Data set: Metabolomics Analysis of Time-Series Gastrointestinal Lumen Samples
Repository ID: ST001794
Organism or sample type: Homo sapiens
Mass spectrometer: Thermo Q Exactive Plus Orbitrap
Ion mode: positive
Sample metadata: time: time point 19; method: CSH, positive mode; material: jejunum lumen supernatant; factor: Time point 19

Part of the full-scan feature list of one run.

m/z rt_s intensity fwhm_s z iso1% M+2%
702.867 717 1.0e5 7 - - -
360.325 717 1.0e5 4 - - -
214.071 717 3.5e5 10 - - -
429.242 718 4.3e5 12 1 32 -
415.274 718 2.8e5 17 - - -
216.081 718 1.6e5 9 - - -
214.055 718 1.5e5 2 - - -
173.079 718 1.3e5 9 - - -
534.874 718 1.2e5 3 - - -
218.152 718 1.0e5 2 - - -
187.058 718 2.3e5 7 - - -
803.546 718 1.7e5 6 - - -
469.331 718 1.6e5 2 - - -
450.343 718 1.3e5 7 - - -
217.106 719 1.4e5 6 - - -
383.332 719 1.3e5 3 - - -
220.935 719 1.2e5 6 - - -
734.826 719 1.2e5 8 - - -
217.099 719 1.0e5 8 - - -
198.958 719 1.1e5 8 - - -
196.181 720 1.8e5 36 - - -
198.197 720 1.4e5 7 - - -
614.822 720 1.3e5 4 - - -
164.137 720 1.2e5 4 - - -
135.102 720 4.8e5 33 - - -
252.047 720 1.3e5 6 - - -
158.035 720 1.3e5 8 - - -
198.135 720 1.0e5 10 - - -
198.178 721 2.9e5 11 - - -
379.918 721 1.0e5 16 - - -
224.202 721 2.1e5 42 - - -
422.328 721 1.9e5 7 - - -
488.958 721 1.1e5 4 - - -
196.160 722 1.6e5 7 - - -
334.237 722 1.5e5 6 - - -
159.027 722 1.4e5 3 - - -
130.154 722 1.2e5 11 - - -
764.577 722 1.2e5 4 - - -
284.994 722 1.1e5 4 - - -
600.847 722 9.7e4 8 - - -
